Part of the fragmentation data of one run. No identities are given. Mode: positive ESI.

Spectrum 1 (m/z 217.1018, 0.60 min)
105.035 (219), 113.060 (108), 114.993 (89), 152.010 (108), 171.046 (92), 191.062 (95), 195.050 (155), 204.055 (165), 214.997 (101), 217.104 (999)

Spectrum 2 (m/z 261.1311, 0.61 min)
130.054 (117), 132.098 (120), 144.001 (106), 162.036 (106), 193.047 (106), 209.067 (130), 217.043 (113), 237.057 (106), 242.139 (151), 261.131 (999)

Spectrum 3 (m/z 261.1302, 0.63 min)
143.107 (81), 163.076 (73), 175.077 (66), 208.965 (96), 212.072 (63), 219.051 (101), 223.049 (63), 237.059 (99), 244.159 (71), 261.130 (999)

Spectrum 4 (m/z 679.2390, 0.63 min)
337.104 (452), 338.108 (121), 365.135 (999), 366.089 (35), 366.143 (342), 525.549 (33)

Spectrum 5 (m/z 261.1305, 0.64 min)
86.096 (75), 117.076 (69), 139.112 (69), 197.137 (108), 210.069 (71), 237.061 (121), 243.133 (117), 247.072 (60), 250.064 (69), 261.128 (999)

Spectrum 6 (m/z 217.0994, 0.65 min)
86.094 (386), 105.029 (999), 121.067 (480), 126.025 (373), 141.084 (480), 148.053 (533), 158.118 (386), 160.993 (373), 169.050 (626), 197.012 (520)

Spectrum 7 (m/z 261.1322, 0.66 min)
116.994 (415), 133.105 (353), 136.072 (999), 138.048 (338), 145.072 (430), 154.019 (338), 176.024 (400), 231.014 (400), 236.907 (369), 244.117 (369)

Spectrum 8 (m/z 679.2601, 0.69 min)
336.137 (41), 337.026 (39), 337.104 (663), 338.109 (85), 358.854 (32), 365.055 (61), 365.136 (999), 366.139 (324), 367.133 (37), 553.037 (37)

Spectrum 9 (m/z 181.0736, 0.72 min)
113.034 (52), 113.961 (106), 124.081 (46), 125.055 (64), 131.041 (88), 135.972 (54), 138.066 (106), 141.955 (70), 159.966 (76), 181.071 (999)

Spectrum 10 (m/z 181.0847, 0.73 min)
95.973 (647), 97.967 (295), 105.035 (492), 115.980 (352), 136.930 (338), 138.063 (577), 139.962 (492), 141.960 (352), 159.965 (999), 169.076 (352)

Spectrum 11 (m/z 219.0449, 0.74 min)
105.032 (999), 160.986 (118), 172.129 (171), 179.004 (177), 195.048 (115), 204.056 (121), 207.059 (100), 209.074 (253), 214.926 (97), 215.021 (200)

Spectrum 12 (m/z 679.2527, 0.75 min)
337.103 (498), 338.110 (123), 365.069 (33), 365.133 (999), 366.140 (273), 367.140 (48)

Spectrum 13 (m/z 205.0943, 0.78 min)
105.036 (164), 127.049 (137), 134.022 (131), 137.027 (141), 144.078 (171), 146.058 (510), 165.058 (131), 168.933 (114), 188.071 (999), 205.096 (168)

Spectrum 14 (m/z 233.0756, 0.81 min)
86.094 (83), 116.941 (45), 164.982 (47), 169.081 (53), 187.113 (48), 198.052 (53), 209.060 (45), 217.049 (48), 220.061 (45), 233.080 (999)

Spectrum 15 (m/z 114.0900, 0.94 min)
90.032 (14), 90.946 (86), 95.046 (14), 97.062 (14), 100.926 (15), 108.966 (31), 114.090 (999)

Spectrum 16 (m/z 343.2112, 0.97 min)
105.033 (166), 163.074 (771), 164.079 (42), 183.057 (31), 183.099 (999), 184.103 (115)

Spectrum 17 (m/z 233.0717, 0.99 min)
105.033 (999), 156.988 (361), 163.096 (403), 169.986 (389), 173.021 (333), 174.077 (389), 179.999 (361), 180.041 (416), 186.893 (361), 218.067 (874)

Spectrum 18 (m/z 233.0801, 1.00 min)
105.034 (130), 117.001 (64), 125.100 (58), 160.991 (100), 209.068 (75), 215.016 (62), 216.108 (60), 217.076 (62), 221.065 (68), 233.077 (999)

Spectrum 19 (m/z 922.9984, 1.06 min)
247.932 (267), 321.928 (277), 433.940 (123), 453.947 (195), 563.966 (120), 565.962 (272), 677.978 (457), 678.975 (132), 789.985 (999), 790.990 (167)

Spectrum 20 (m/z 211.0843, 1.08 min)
81.034 (70), 105.032 (240), 107.050 (66), 149.061 (999), 150.972 (63), 161.999 (85), 164.067 (158), 180.011 (107), 194.909 (70), 207.055 (107)

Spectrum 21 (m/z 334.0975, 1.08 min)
105.032 (50), 149.059 (999), 150.061 (158), 258.078 (33), 334.100 (72)

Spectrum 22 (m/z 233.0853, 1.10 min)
105.030 (966), 158.926 (400), 181.038 (400), 190.999 (516), 197.010 (583), 211.023 (483), 215.020 (433), 216.032 (416), 217.109 (550), 218.072 (999)

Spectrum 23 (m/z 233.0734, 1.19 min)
160.990 (407), 175.104 (370), 180.047 (284), 183.999 (530), 191.993 (382), 197.015 (308), 198.049 (370), 209.049 (555), 209.068 (999), 215.022 (900)

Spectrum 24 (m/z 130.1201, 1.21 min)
84.046 (88), 88.951 (49), 113.094 (171), 119.013 (52), 126.967 (52), 130.121 (999)

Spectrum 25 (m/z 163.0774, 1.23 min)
105.031 (515), 121.093 (63), 135.980 (68), 136.955 (47), 141.035 (107), 145.018 (78), 163.076 (999)

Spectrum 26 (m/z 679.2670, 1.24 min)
337.104 (475), 338.109 (166), 365.137 (999), 366.139 (222), 367.138 (52)

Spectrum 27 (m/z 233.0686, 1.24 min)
77.040 (400), 105.032 (289), 143.999 (300), 188.065 (500), 205.100 (311), 209.039 (300), 211.038 (366), 212.926 (333), 215.020 (999), 221.072 (311)

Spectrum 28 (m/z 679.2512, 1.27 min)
283.024 (32), 337.104 (572), 338.108 (101), 365.136 (999), 366.140 (261), 367.137 (46)

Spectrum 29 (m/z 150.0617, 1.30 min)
89.059 (115), 105.032 (999), 106.038 (407), 150.062 (521)

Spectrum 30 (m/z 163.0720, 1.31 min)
77.036 (70), 103.045 (53), 105.033 (648), 119.047 (90), 129.055 (60), 142.056 (77), 146.093 (90), 159.964 (60), 163.076 (999)

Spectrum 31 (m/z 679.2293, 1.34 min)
337.106 (420), 338.106 (104), 365.134 (999), 366.139 (157), 367.147 (34), 384.987 (31), 409.475 (32)

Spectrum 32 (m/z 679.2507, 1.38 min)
243.104 (30), 337.105 (503), 338.114 (71), 365.136 (999), 366.139 (260)

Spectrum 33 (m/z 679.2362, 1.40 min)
337.105 (518), 338.106 (77), 365.084 (38), 365.134 (999), 366.139 (221), 367.135 (44), 599.479 (35)

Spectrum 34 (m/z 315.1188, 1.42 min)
105.032 (125), 149.059 (999), 150.062 (102)

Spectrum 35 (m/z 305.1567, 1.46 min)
108.945 (78), 118.919 (81), 134.056 (75), 147.112 (72), 191.928 (87), 217.079 (70), 263.893 (90), 283.030 (96), 300.332 (75), 305.159 (999)

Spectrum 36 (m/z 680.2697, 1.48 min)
105.031 (45), 337.105 (557), 338.107 (134), 348.987 (30), 365.136 (999), 366.139 (229), 367.145 (83)

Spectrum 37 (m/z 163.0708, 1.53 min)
82.012 (59), 82.038 (91), 83.081 (59), 101.092 (51), 105.032 (456), 116.979 (55), 139.050 (70), 141.046 (49), 149.035 (53), 163.074 (999)

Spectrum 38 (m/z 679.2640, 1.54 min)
337.047 (34), 337.103 (527), 338.108 (103), 365.088 (59), 365.136 (999), 366.139 (198)

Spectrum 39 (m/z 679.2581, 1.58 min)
337.106 (400), 338.119 (125), 365.135 (999), 366.140 (169), 367.138 (44)

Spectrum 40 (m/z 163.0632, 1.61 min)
105.033 (999), 112.111 (109), 115.974 (86), 139.058 (132), 139.988 (89), 144.131 (66), 144.150 (159), 144.995 (101), 148.071 (163), 149.047 (128)

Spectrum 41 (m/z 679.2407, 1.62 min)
337.102 (517), 338.110 (70), 364.836 (37), 365.134 (999), 366.136 (275)

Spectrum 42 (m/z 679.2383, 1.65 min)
215.026 (43), 337.102 (437), 338.108 (78), 365.081 (42), 365.136 (999), 366.140 (189)

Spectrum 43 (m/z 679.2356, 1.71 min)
229.003 (32), 337.103 (581), 338.108 (55), 365.135 (999), 366.137 (245), 590.064 (33)

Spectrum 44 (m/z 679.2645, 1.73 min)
337.103 (619), 338.104 (149), 365.135 (999), 366.138 (261), 414.044 (37)

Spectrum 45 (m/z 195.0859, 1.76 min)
89.059 (92), 135.045 (184), 136.046 (194), 137.056 (120), 138.063 (433), 150.056 (80), 161.064 (89), 172.990 (83), 176.960 (80), 195.087 (999)

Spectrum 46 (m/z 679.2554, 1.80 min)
337.046 (41), 337.103 (442), 338.106 (53), 365.135 (999), 366.139 (209), 423.972 (34)

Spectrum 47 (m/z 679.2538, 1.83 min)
337.102 (559), 338.104 (79), 365.135 (999), 366.136 (273)

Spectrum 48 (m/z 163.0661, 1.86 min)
95.047 (114), 105.032 (999), 106.038 (118), 118.972 (99), 119.053 (122), 123.018 (122), 139.028 (103), 145.046 (114), 152.957 (69)

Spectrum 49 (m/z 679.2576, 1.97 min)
337.105 (668), 338.106 (201), 365.077 (34), 365.134 (999), 366.070 (34), 366.139 (291)

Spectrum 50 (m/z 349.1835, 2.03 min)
105.033 (70), 125.057 (58), 136.062 (22), 149.062 (27), 153.056 (40), 154.062 (41), 185.079 (116), 186.082 (50), 287.097 (39), 349.184 (999)

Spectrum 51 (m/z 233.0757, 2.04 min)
105.033 (77), 158.095 (51), 179.002 (77), 208.974 (75), 209.003 (56), 209.064 (72), 215.024 (114), 218.058 (51), 218.077 (51), 233.077 (999)

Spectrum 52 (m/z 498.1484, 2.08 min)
87.043 (237), 127.903 (118), 133.047 (177), 153.056 (282), 185.082 (999), 206.053 (85), 209.068 (179), 227.089 (166), 347.131 (218), 498.154 (465)

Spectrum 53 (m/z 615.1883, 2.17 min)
301.071 (221), 303.088 (59), 303.120 (74), 313.661 (56), 337.102 (999), 338.109 (107), 367.090 (67), 448.666 (61), 567.657 (64), 571.186 (56)

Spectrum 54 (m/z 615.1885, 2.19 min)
115.091 (62), 215.063 (61), 301.070 (129), 302.080 (110), 337.057 (62), 337.107 (999), 338.113 (138), 339.111 (71), 411.169 (58), 516.131 (55)

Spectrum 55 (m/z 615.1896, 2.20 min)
181.090 (30), 284.093 (34), 301.069 (148), 337.103 (999), 338.104 (137), 358.054 (31), 365.129 (47), 428.139 (32)

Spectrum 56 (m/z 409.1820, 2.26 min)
106.028 (71), 124.037 (98), 136.065 (55), 175.043 (82), 279.053 (61), 296.142 (59), 357.205 (65), 407.172 (78), 407.199 (76), 409.185 (999)

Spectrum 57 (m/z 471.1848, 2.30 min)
149.057 (75), 150.064 (77), 185.043 (91), 234.087 (216), 243.083 (139), 249.114 (91), 327.143 (68), 350.047 (70), 469.123 (97), 471.186 (999)

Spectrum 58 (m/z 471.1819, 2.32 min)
137.098 (107), 194.096 (98), 208.045 (111), 213.982 (101), 235.119 (117), 377.077 (111), 447.093 (126), 469.115 (117), 469.199 (205), 471.183 (999)

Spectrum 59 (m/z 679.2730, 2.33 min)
337.103 (492), 338.107 (63), 365.092 (47), 365.135 (999), 366.143 (233), 367.144 (35)

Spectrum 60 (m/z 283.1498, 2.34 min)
95.080 (54), 104.885 (66), 105.033 (107), 144.077 (55), 169.070 (69), 172.044 (55), 265.145 (110), 279.083 (66), 281.129 (73), 283.150 (999)

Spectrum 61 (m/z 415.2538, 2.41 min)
89.058 (999), 98.062 (250), 133.085 (897), 176.092 (255), 177.112 (329), 198.142 (221), 202.107 (386), 215.024 (233), 216.121 (630), 327.199 (255)

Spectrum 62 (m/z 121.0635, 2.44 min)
77.038 (32), 88.990 (46), 91.038 (37), 91.052 (53), 93.071 (77), 103.052 (121), 104.058 (50), 105.040 (64), 121.063 (999)

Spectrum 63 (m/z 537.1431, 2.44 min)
187.006 (230), 205.017 (236), 223.026 (797), 241.040 (894), 259.044 (234), 337.106 (220), 371.078 (989), 389.089 (999), 390.086 (205), 535.101 (391)

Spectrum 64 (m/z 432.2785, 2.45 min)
89.059 (515), 133.086 (464), 177.114 (297), 194.060 (170), 233.076 (234), 414.154 (157), 415.254 (999), 416.256 (291), 430.165 (170), 432.284 (558)

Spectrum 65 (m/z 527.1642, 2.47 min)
86.100 (182), 199.010 (189), 213.046 (215), 231.054 (205), 249.062 (185), 283.159 (306), 337.104 (452), 338.106 (358), 525.189 (215), 527.167 (999)

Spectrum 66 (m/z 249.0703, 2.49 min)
105.035 (87), 131.086 (80), 135.067 (89), 143.050 (67), 158.096 (80), 168.074 (85), 204.101 (77), 211.142 (80), 223.031 (92), 249.074 (999)

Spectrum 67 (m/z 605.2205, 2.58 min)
101.074 (122), 158.007 (142), 249.114 (157), 337.109 (132), 365.138 (330), 395.256 (170), 463.132 (114), 603.204 (119), 603.272 (122), 605.222 (999)

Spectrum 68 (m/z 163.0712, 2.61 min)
77.035 (108), 92.881 (116), 105.032 (999), 106.036 (183), 121.039 (127), 125.094 (93), 131.062 (86), 136.073 (97), 145.016 (172), 157.989 (97)

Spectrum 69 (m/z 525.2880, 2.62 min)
153.057 (43), 181.048 (263), 185.082 (66), 199.060 (37), 281.134 (30), 283.153 (33), 337.103 (51), 338.105 (24), 343.097 (65), 525.289 (999)

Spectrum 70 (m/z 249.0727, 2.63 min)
161.064 (66), 161.095 (66), 185.970 (81), 186.084 (79), 219.076 (79), 236.080 (86), 237.057 (76), 239.027 (81), 246.983 (68), 249.075 (999)

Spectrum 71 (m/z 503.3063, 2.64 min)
87.042 (186), 89.058 (757), 133.085 (966), 177.111 (724), 221.139 (314), 233.069 (126), 258.146 (109), 261.111 (151), 348.112 (151), 503.308 (999)

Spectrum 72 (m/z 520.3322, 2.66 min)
89.058 (451), 133.087 (544), 177.117 (156), 337.099 (177), 425.382 (163), 498.489 (160), 503.306 (999), 504.303 (548), 507.493 (156), 520.325 (812)

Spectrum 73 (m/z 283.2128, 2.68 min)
105.031 (152), 112.085 (623), 121.024 (68), 123.042 (72), 156.010 (108), 172.134 (72), 223.142 (71), 265.137 (74), 273.059 (71), 283.215 (999)

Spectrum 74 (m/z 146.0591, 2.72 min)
117.059 (107), 118.064 (999), 119.928 (44), 124.017 (54), 146.058 (857)

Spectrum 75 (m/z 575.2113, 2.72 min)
149.057 (89), 167.076 (85), 261.111 (157), 265.138 (102), 337.062 (73), 337.101 (260), 365.134 (232), 526.545 (75), 572.310 (79), 575.211 (999)

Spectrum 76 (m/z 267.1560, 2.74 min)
157.065 (71), 159.080 (140), 161.058 (62), 161.098 (87), 187.076 (106), 205.086 (101), 219.102 (67), 249.112 (999), 250.112 (154), 267.157 (992)

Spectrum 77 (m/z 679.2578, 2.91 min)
149.061 (34), 303.021 (40), 337.104 (668), 338.065 (36), 338.107 (86), 365.136 (999), 366.140 (275), 367.151 (37)

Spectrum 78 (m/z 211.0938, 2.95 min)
105.034 (169), 136.937 (29), 144.008 (35), 149.057 (674), 167.070 (54), 178.086 (33), 181.101 (29), 200.089 (30), 203.081 (46), 211.095 (999)

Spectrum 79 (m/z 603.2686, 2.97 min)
181.050 (51), 209.049 (62), 227.057 (114), 245.068 (442), 246.074 (35), 263.080 (446), 415.163 (999), 416.167 (231), 433.171 (71)

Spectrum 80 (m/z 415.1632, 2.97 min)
126.097 (71), 149.059 (101), 153.023 (164), 163.035 (121), 209.044 (107), 227.058 (304), 245.070 (542), 263.080 (629), 413.161 (77), 415.164 (999)

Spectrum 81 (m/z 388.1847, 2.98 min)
123.042 (112), 133.062 (86), 164.045 (89), 173.058 (124), 191.070 (223), 264.080 (107), 267.062 (94), 296.139 (142), 308.099 (91), 388.187 (999)

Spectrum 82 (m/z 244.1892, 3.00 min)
128.141 (55), 156.136 (62), 170.027 (53), 183.135 (164), 198.186 (999), 199.191 (193), 205.816 (67), 207.138 (57), 232.053 (53), 244.191 (527)

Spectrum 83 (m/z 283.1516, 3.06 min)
94.028 (88), 121.073 (67), 135.081 (67), 136.075 (72), 155.084 (74), 177.015 (94), 177.094 (74), 252.070 (72), 263.210 (74), 283.151 (999)

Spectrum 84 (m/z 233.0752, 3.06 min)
105.031 (105), 115.004 (61), 116.061 (45), 133.100 (52), 157.104 (41), 173.093 (48), 183.087 (43), 218.053 (43), 227.002 (43), 233.077 (999)

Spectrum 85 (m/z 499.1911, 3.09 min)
191.083 (137), 273.099 (127), 337.106 (141), 341.153 (114), 369.155 (137), 408.136 (114), 482.204 (117), 497.181 (218), 497.317 (117), 499.196 (999)

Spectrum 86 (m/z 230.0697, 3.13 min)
105.032 (587), 149.058 (186), 150.062 (144), 163.028 (77), 179.001 (185), 197.011 (271), 207.053 (77), 215.022 (302), 225.065 (80), 230.070 (999)

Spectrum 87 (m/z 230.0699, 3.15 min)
105.033 (609), 106.036 (63), 149.058 (132), 150.063 (130), 163.028 (87), 179.000 (106), 197.011 (278), 215.021 (280), 225.062 (67), 230.070 (999)

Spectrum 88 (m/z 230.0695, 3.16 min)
105.032 (666), 106.036 (67), 149.059 (156), 150.064 (85), 160.990 (81), 163.026 (72), 179.002 (139), 197.011 (225), 215.024 (197), 230.070 (999)

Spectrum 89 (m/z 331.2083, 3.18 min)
105.033 (32), 133.062 (45), 149.058 (774), 150.061 (46), 209.115 (26), 223.153 (25), 230.065 (73), 301.114 (27), 329.192 (35), 331.208 (999)

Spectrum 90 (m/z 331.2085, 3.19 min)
105.033 (53), 149.059 (832), 150.063 (103), 160.994 (33), 255.107 (28), 257.114 (27), 303.108 (35), 329.137 (27), 329.194 (45), 331.209 (999)

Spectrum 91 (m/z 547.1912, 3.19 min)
233.078 (143), 337.104 (999), 338.108 (191)

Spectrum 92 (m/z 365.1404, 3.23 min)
166.064 (17), 197.007 (17), 243.100 (24), 251.127 (33), 265.158 (19), 289.715 (26), 309.171 (24), 363.111 (20), 363.178 (22), 365.135 (999)

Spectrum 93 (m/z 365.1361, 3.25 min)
197.009 (21), 204.101 (19), 216.978 (23), 233.086 (18), 271.035 (20), 322.197 (19), 325.084 (17), 345.240 (18), 347.284 (17), 365.136 (999)

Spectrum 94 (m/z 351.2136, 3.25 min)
127.111 (112), 188.075 (115), 196.043 (125), 214.934 (129), 235.093 (159), 279.773 (119), 317.226 (142), 333.215 (169), 336.180 (119), 351.212 (999)

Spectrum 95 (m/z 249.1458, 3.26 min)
105.034 (81), 130.123 (50), 150.136 (47), 178.973 (49), 189.092 (50), 193.080 (51), 207.100 (89), 239.091 (50), 245.999 (42), 249.148 (999)

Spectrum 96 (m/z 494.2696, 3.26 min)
105.033 (97), 144.075 (103), 149.057 (122), 177.115 (139), 210.113 (110), 285.125 (86), 483.282 (232), 491.257 (350), 492.273 (158), 494.274 (999)

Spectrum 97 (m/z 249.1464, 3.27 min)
79.052 (45), 145.053 (45), 163.993 (70), 165.053 (86), 177.069 (59), 198.013 (46), 207.100 (77), 215.022 (116), 221.069 (51), 249.146 (999)

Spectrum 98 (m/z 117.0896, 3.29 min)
75.042 (132), 76.045 (23), 87.042 (75), 89.059 (320), 117.090 (999)

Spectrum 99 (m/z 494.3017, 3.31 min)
89.058 (321), 102.068 (128), 128.074 (170), 133.080 (116), 149.058 (134), 155.095 (108), 177.112 (217), 334.092 (99), 474.359 (999), 475.364 (294)

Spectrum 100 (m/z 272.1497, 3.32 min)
105.032 (283), 142.061 (81), 149.058 (999), 150.062 (186), 163.078 (84), 190.957 (95), 199.044 (97), 209.156 (86), 231.059 (92), 250.024 (122)

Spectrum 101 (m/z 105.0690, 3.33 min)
77.037 (47), 79.052 (99), 95.047 (154), 103.052 (49), 105.068 (999)

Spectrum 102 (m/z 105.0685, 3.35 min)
77.037 (817), 93.000 (241), 95.027 (233), 95.049 (211), 105.070 (999)

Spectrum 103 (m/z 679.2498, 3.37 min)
302.131 (38), 337.105 (545), 338.116 (89), 365.136 (999), 366.143 (305), 367.146 (37), 367.207 (31), 371.233 (45), 412.210 (33), 600.646 (31)

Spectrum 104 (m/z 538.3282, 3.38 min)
89.058 (804), 133.085 (999), 155.100 (329), 161.115 (181), 177.112 (275), 199.125 (473), 221.141 (436), 243.152 (292), 337.104 (332), 536.292 (161)

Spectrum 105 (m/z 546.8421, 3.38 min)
89.059 (77), 133.083 (31), 144.079 (38), 177.114 (65), 188.102 (35), 233.077 (135), 337.104 (999), 338.105 (159), 544.317 (38), 545.243 (30)

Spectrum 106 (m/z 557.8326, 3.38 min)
133.086 (999), 177.109 (863), 222.128 (466), 232.009 (495), 256.978 (417), 259.088 (873), 276.154 (650), 347.177 (524), 509.264 (485), 549.826 (417)

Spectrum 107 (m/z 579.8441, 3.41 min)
89.060 (999), 123.079 (352), 166.089 (392), 267.159 (879), 268.154 (456), 283.820 (344), 337.107 (991), 368.143 (336), 577.213 (400), 579.845 (847)

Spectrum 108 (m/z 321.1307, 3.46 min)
100.116 (100), 116.071 (87), 123.041 (151), 177.128 (97), 185.042 (107), 192.039 (100), 303.121 (89), 303.266 (100), 318.063 (100), 321.134 (999)

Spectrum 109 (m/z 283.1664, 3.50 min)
101.056 (108), 105.031 (263), 107.048 (999), 108.048 (131), 165.137 (117), 179.002 (129), 189.134 (152), 223.110 (126), 263.212 (219), 281.219 (459)

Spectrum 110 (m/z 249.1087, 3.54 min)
111.078 (55), 113.058 (55), 162.133 (62), 187.030 (72), 194.160 (70), 220.120 (75), 226.919 (70), 227.093 (87), 229.116 (62), 249.110 (999)

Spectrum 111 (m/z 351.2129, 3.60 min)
123.035 (88), 166.089 (65), 190.089 (57), 199.143 (53), 303.181 (65), 309.146 (53), 316.205 (48), 343.088 (53), 349.164 (538), 351.214 (999)

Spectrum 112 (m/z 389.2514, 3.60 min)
124.112 (55), 149.022 (66), 163.153 (75), 175.067 (53), 189.115 (64), 217.079 (129), 247.083 (122), 384.864 (56), 387.235 (116), 389.250 (999)

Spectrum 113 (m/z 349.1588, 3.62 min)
143.086 (148), 158.846 (217), 160.045 (157), 163.037 (162), 191.106 (143), 215.021 (148), 228.164 (143), 243.069 (171), 252.238 (176), 349.163 (999)

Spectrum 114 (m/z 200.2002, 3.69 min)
95.083 (124), 98.095 (140), 99.080 (101), 112.114 (76), 147.082 (66), 168.091 (68), 171.114 (63), 178.930 (84), 184.074 (71), 200.201 (999)

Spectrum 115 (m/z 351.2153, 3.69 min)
143.066 (31), 149.062 (39), 215.024 (34), 267.130 (28), 268.032 (27), 332.129 (44), 349.170 (53), 349.192 (51), 349.236 (27), 351.214 (999)

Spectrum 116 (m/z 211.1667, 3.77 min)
99.042 (302), 105.031 (361), 133.102 (96), 135.115 (430), 149.058 (999), 150.066 (68), 175.147 (197), 176.152 (74), 193.161 (111), 194.159 (73)

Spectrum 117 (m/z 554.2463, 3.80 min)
500.215 (129), 501.229 (19), 502.213 (21), 518.230 (75), 519.227 (34), 520.213 (20), 536.157 (23), 536.232 (83), 537.241 (38), 554.245 (999)

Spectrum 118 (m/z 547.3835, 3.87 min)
159.075 (140), 209.067 (108), 233.079 (184), 272.084 (130), 313.097 (137), 318.176 (110), 331.061 (118), 337.105 (999), 338.109 (147), 547.380 (783)

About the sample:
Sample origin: Homo sapiens
Instrument: maXis
Material: feces
Project: Danone fermentation study
